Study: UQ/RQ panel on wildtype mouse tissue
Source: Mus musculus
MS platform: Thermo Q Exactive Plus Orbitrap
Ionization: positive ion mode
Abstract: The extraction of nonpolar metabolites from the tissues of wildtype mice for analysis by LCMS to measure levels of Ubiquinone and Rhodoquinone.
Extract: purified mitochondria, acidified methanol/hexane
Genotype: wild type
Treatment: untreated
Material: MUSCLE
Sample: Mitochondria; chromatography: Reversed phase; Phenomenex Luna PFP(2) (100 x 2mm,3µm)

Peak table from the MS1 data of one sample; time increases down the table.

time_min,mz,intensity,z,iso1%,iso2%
8.51,880.624,1.2e4,-,-,-
8.51,911.701,3.0e4,-,-,-
8.51,677.486,1.9e4,-,-,-
8.51,926.770,1.9e4,-,-,-
8.51,879.607,1.9e4,-,-,-
8.51,639.606,1.6e4,-,-,-
8.51,776.582,1.4e4,-,-,-
8.51,836.585,1.4e4,-,-,-
8.51,633.451,1.4e4,-,-,-
8.51,703.532,1.2e4,-,-,-
8.51,605.532,2.1e4,-,-,-
8.51,907.674,2.0e4,-,-,-
8.51,767.530,1.9e4,-,-,-
8.51,881.644,1.6e4,-,-,-
8.51,643.518,1.5e4,-,-,-
8.51,886.702,1.4e4,-,-,-
8.51,611.355,1.3e4,-,-,-
8.52,748.560,1.7e4,-,-,-
8.52,775.580,1.4e4,-,-,-
8.52,707.489,1.4e4,-,-,-
8.52,774.587,1.5e4,-,-,-
8.52,687.415,1.2e4,-,-,-
8.52,649.448,1.6e4,-,-,-
8.53,686.427,3.5e4,-,-,-
8.53,941.721,1.8e4,-,-,-
8.53,884.777,1.7e4,-,-,-
8.53,811.568,1.4e4,-,-,-
8.53,885.676,2.0e4,-,-,-
8.53,702.532,2.0e4,1,50,-
8.53,917.703,2.6e4,-,-,-
8.53,870.712,2.4e4,-,-,-
8.53,732.558,2.4e4,-,-,-
8.53,891.686,2.3e4,-,-,-
8.53,710.509,2.1e4,-,-,-
8.53,868.696,1.9e4,-,-,-
8.53,910.682,1.8e4,-,-,-
8.53,933.692,1.6e4,-,-,-
8.53,863.612,1.6e4,-,-,-
8.53,819.595,1.6e4,1,68,-
8.53,814.644,1.6e4,1,75,-
8.53,659.514,1.5e4,-,-,-
8.53,639.617,1.4e4,-,-,-
8.53,857.659,1.4e4,-,-,-
8.53,939.738,1.4e4,1,69,-
8.53,858.663,1.3e4,-,-,-
8.53,945.726,1.3e4,-,-,-
8.53,908.685,1.3e4,-,-,-
8.53,936.712,1.3e4,-,-,-
8.53,861.605,1.3e4,-,-,-
8.53,792.596,2.2e4,-,-,-
8.53,751.519,1.6e4,-,-,-
8.53,764.559,1.3e4,-,-,-
8.54,601.469,2.1e4,-,-,-
8.54,762.848,1.7e4,-,-,-
8.54,744.582,1.5e4,-,-,-
8.54,796.528,2.2e4,-,-,-
8.54,910.255,1.4e4,-,-,-
8.54,923.755,3.8e4,1,51,78
8.54,913.716,2.0e4,-,-,-
8.54,673.528,1.5e4,-,-,-
8.54,872.725,1.3e4,-,-,-
8.54,774.452,1.2e4,-,-,-
8.54,939.725,1.2e4,-,-,-
8.55,673.538,1.9e4,-,-,-
8.55,693.474,1.5e4,-,-,-
8.55,841.677,1.4e4,-,-,-
8.55,879.808,1.5e4,-,-,-
8.56,690.526,1.8e4,-,-,-
8.56,677.477,1.3e4,-,-,-
8.56,915.683,1.3e4,-,-,-
8.56,933.689,1.4e4,-,-,-
8.56,641.588,1.3e4,-,-,-
8.57,605.521,1.7e4,-,-,-
8.57,925.775,1.7e4,-,-,-
8.57,835.581,1.7e4,-,-,-
8.57,881.638,1.4e4,-,-,-
8.57,854.589,1.3e4,-,-,-
8.58,915.701,1.3e4,-,-,-
8.58,732.547,1.6e4,1,70,-
8.59,880.616,1.5e4,-,-,-
8.59,693.488,1.2e4,-,-,-
8.59,836.581,1.4e4,-,-,-
8.60,696.653,3.8e4,-,-,-
8.60,639.605,1.5e4,-,-,-
8.60,841.665,1.4e4,-,-,-
8.60,934.883,2.3e4,-,-,-
8.60,885.689,2.2e4,1,51,45
8.60,870.704,2.0e4,-,-,-
8.60,884.671,1.4e4,-,-,-
8.60,879.609,2.3e4,-,-,-
8.60,917.694,2.0e4,-,-,-
8.60,601.464,1.9e4,-,-,-
8.60,775.578,1.4e4,-,-,-
8.60,926.765,1.3e4,-,-,-
8.60,814.641,1.3e4,-,-,-
8.60,908.682,1.2e4,-,-,-
8.60,792.590,2.0e4,-,-,-
8.60,633.450,1.3e4,-,-,-
8.60,639.408,1.2e4,-,-,-
8.61,793.594,1.8e4,-,-,-
